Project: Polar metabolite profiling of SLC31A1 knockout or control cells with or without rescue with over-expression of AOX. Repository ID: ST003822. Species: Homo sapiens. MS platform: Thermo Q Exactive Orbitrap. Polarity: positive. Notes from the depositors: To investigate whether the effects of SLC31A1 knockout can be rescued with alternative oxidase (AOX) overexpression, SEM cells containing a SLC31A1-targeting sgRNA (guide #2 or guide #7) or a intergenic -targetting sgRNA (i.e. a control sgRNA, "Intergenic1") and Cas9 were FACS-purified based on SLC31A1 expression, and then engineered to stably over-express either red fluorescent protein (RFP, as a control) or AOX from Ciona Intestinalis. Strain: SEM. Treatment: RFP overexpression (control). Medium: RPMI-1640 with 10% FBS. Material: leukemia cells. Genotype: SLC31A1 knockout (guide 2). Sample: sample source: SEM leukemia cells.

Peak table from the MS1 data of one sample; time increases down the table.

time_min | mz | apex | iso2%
11.52 | 207.124 | 3.0e4 | -
11.54 | 428.083 | 3.4e5 | -
11.54 | 203.150 | 2.9e5 | -
11.54 | 376.086 | 1.7e5 | -
11.54 | 248.077 | 1.6e5 | -
11.54 | 359.059 | 1.3e5 | -
11.54 | 590.088 | 1.0e5 | -
11.54 | 388.048 | 9.6e4 | -
11.54 | 427.086 | 8.4e4 | -
11.54 | 220.093 | 7.5e4 | -
11.54 | 190.119 | 7.3e4 | -
11.54 | 199.108 | 4.5e4 | -
11.54 | 540.102 | 4.0e4 | -
11.54 | 259.093 | 3.4e4 | -
11.54 | 136.039 | 2.6e4 | -
11.57 | 618.069 | 1.1e5 | -
11.57 | 404.117 | 6.5e4 | -
11.57 | 617.693 | 4.0e4 | -
11.57 | 557.126 | 4.0e4 | -
11.57 | 168.066 | 3.0e4 | -
11.57 | 554.133 | 2.9e4 | -
11.57 | 539.125 | 2.7e4 | -
11.59 | 495.095 | 8.4e4 | -
11.59 | 823.759 | 6.0e4 | -
11.59 | 618.319 | 5.8e4 | -
11.59 | 284.197 | 3.1e4 | -
11.59 | 256.176 | 2.7e4 | -
11.59 | 500.125 | 2.6e4 | -
11.59 | 95.060 | 2.6e4 | -
11.59 | 279.092 | 2.5e4 | -
11.62 | 180.087 | 3.2e5 | -
11.62 | 454.096 | 2.9e5 | -
11.62 | 613.155 | 2.4e5 | 11
11.62 | 249.108 | 2.1e5 | -
11.62 | 231.098 | 1.2e5 | -
11.62 | 490.140 | 9.6e4 | -
11.62 | 117.114 | 6.3e4 | -
11.62 | 616.158 | 4.3e4 | -
11.62 | 331.002 | 3.2e4 | -
11.62 | 274.056 | 2.6e4 | -
11.64 | 263.087 | 3.1e5 | -
11.64 | 409.097 | 2.6e5 | -
11.64 | 449.090 | 1.1e5 | -
11.64 | 349.075 | 9.9e4 | -
11.64 | 445.096 | 7.6e4 | -
11.64 | 343.065 | 6.8e4 | -
11.64 | 475.083 | 6.4e4 | -
11.64 | 830.421 | 5.9e4 | -
11.64 | 212.165 | 3.2e4 | -
11.64 | 222.113 | 2.6e4 | -
11.67 | 249.072 | 1.5e5 | -
11.67 | 245.077 | 1.3e5 | -
11.67 | 630.147 | 4.5e4 | -
11.67 | 142.939 | 4.4e4 | -
11.67 | 514.121 | 3.3e4 | -
11.67 | 333.021 | 3.2e4 | -
11.69 | 411.112 | 2.7e5 | -
11.69 | 312.092 | 2.4e5 | -
11.69 | 340.123 | 1.6e5 | -
11.69 | 486.108 | 1.5e5 | -
11.69 | 183.029 | 1.2e5 | -
11.69 | 97.028 | 6.6e4 | -
11.69 | 332.974 | 5.5e4 | -
11.69 | 491.063 | 4.4e4 | -
11.69 | 149.060 | 3.3e4 | -
11.69 | 160.133 | 3.2e4 | -
11.69 | 331.065 | 3.2e4 | -
11.72 | 208.093 | 1.2e5 | -
11.72 | 389.032 | 9.4e4 | -
11.72 | 215.081 | 4.7e4 | -
11.72 | 280.066 | 4.1e4 | -
11.75 | 384.076 | 3.2e5 | 15
11.75 | 455.102 | 1.1e5 | -
11.75 | 277.055 | 9.4e4 | -
11.75 | 830.754 | 7.8e4 | -
11.75 | 302.050 | 5.8e4 | -
11.75 | 397.097 | 3.2e4 | -
11.75 | 152.071 | 2.8e4 | -
11.75 | 213.016 | 2.8e4 | -
11.77 | 532.132 | 6.6e4 | -
11.77 | 97.028 | 6.3e4 | -
11.77 | 299.039 | 4.7e4 | -
11.77 | 706.507 | 4.5e4 | -
11.77 | 481.987 | 4.1e4 | -
11.77 | 401.102 | 4.1e4 | -
11.77 | 621.690 | 4.0e4 | -
11.80 | 152.057 | 3.3e5 | -
11.80 | 356.081 | 2.4e5 | -
11.80 | 507.027 | 1.2e5 | -
11.80 | 484.975 | 1.1e5 | -
11.80 | 502.002 | 8.3e4 | -
11.80 | 547.973 | 5.9e4 | -
11.80 | 441.100 | 5.5e4 | -
11.80 | 522.009 | 5.4e4 | -
11.80 | 887.050 | 5.1e4 | -
11.80 | 370.077 | 4.0e4 | -
11.80 | 487.995 | 3.7e4 | -
11.80 | 294.227 | 2.5e4 | -
11.82 | 466.012 | 3.5e5 | -
11.82 | 621.314 | 8.4e4 | -
11.82 | 830.506 | 5.2e4 | -
11.82 | 485.090 | 4.3e4 | -
11.82 | 406.058 | 3.6e4 | -
11.82 | 299.053 | 3.5e4 | -
11.82 | 503.998 | 3.5e4 | -
11.82 | 421.097 | 3.3e4 | -
11.82 | 489.086 | 2.8e4 | -
11.82 | 157.170 | 2.7e4 | -
11.82 | 398.090 | 2.6e4 | -
11.85 | 828.253 | 2.0e5 | -
11.85 | 828.420 | 1.6e5 | -
11.85 | 993.502 | 1.4e5 | -
11.85 | 993.302 | 1.2e5 | -
11.85 | 310.008 | 9.1e4 | -
11.85 | 292.982 | 6.8e4 | -
11.85 | 352.086 | 6.4e4 | -
11.85 | 176.995 | 4.8e4 | -
11.85 | 305.061 | 3.9e4 | -
11.85 | 205.155 | 2.5e4 | -
11.87 | 709.787 | 2.2e5 | -
11.87 | 370.097 | 1.1e5 | -
11.87 | 256.030 | 1.0e5 | -
11.87 | 993.903 | 9.3e4 | -
11.87 | 455.023 | 7.9e4 | -
11.87 | 994.104 | 7.0e4 | -
11.87 | 828.754 | 6.5e4 | -
11.87 | 274.041 | 4.7e4 | -
11.87 | 993.101 | 4.5e4 | -
11.87 | 175.181 | 3.7e4 | -
11.87 | 236.998 | 2.9e4 | -
11.87 | 186.076 | 2.7e4 | -
11.87 | 115.050 | 2.6e4 | -
11.90 | 363.066 | 3.4e5 | -
11.90 | 710.073 | 3.0e5 | -
11.90 | 297.056 | 2.5e5 | -
11.90 | 828.086 | 2.2e5 | -
11.90 | 710.359 | 1.6e5 | -
11.90 | 315.067 | 1.0e5 | -
11.90 | 249.108 | 9.8e4 | -
11.90 | 215.016 | 9.2e4 | -
11.90 | 375.052 | 6.0e4 | -
11.90 | 194.085 | 6.0e4 | -
11.90 | 345.050 | 4.9e4 | -
11.90 | 646.142 | 3.8e4 | -
11.90 | 240.143 | 3.7e4 | -
11.90 | 482.114 | 3.6e4 | -
11.90 | 304.023 | 3.3e4 | -
11.90 | 521.075 | 3.1e4 | -
11.90 | 167.074 | 2.7e4 | -
11.90 | 189.179 | 2.7e4 | -
11.92 | 709.930 | 3.3e5 | -
11.92 | 317.049 | 2.3e5 | -
11.92 | 827.919 | 1.9e5 | -
11.92 | 507.054 | 7.6e4 | -
11.92 | 516.120 | 6.7e4 | -
11.92 | 710.646 | 5.8e4 | -
11.92 | 243.965 | 5.4e4 | -
11.92 | 830.588 | 5.4e4 | -
11.92 | 405.064 | 4.5e4 | -
11.92 | 301.066 | 4.0e4 | -
11.92 | 285.155 | 3.4e4 | -
11.92 | 512.124 | 2.8e4 | -
11.92 | 636.159 | 2.7e4 | -
11.92 | 415.085 | 2.6e4 | -
11.92 | 420.085 | 2.6e4 | -
11.92 | 233.077 | 2.5e4 | -
11.95 | 710.216 | 2.6e5 | -
11.95 | 602.156 | 4.4e4 | -
11.95 | 474.096 | 4.4e4 | -
11.95 | 567.116 | 4.0e4 | -
11.95 | 830.421 | 3.6e4 | -
11.95 | 333.086 | 2.9e4 | -
11.95 | 284.991 | 2.5e4 | -
11.97 | 993.703 | 1.5e5 | -
11.97 | 362.082 | 7.7e4 | -
11.97 | 830.672 | 7.3e4 | -
11.97 | 585.128 | 6.7e4 | -
11.97 | 266.051 | 5.6e4 | -
11.97 | 427.108 | 5.5e4 | -
11.97 | 152.092 | 3.7e4 | -
11.97 | 475.107 | 3.4e4 | -
11.97 | 523.130 | 3.3e4 | -
11.97 | 607.111 | 3.2e4 | -
11.97 | 473.090 | 2.9e4 | -
12.00 | 398.995 | 8.5e4 | -
12.00 | 827.752 | 8.5e4 | -
12.00 | 341.002 | 5.3e4 | -
12.00 | 618.146 | 4.6e4 | -
12.00 | 514.104 | 2.9e4 | -
12.00 | 546.131 | 2.9e4 | -
12.03 | 188.176 | 2.7e5 | -
12.03 | 606.084 | 1.7e5 | -
12.03 | 357.042 | 1.7e5 | -
12.03 | 488.124 | 1.6e5 | -
12.03 | 621.189 | 6.6e4 | -
12.03 | 269.029 | 5.3e4 | -
12.03 | 994.304 | 4.7e4 | -
12.03 | 536.007 | 4.5e4 | -
12.03 | 493.096 | 4.5e4 | -
12.03 | 649.097 | 4.4e4 | -
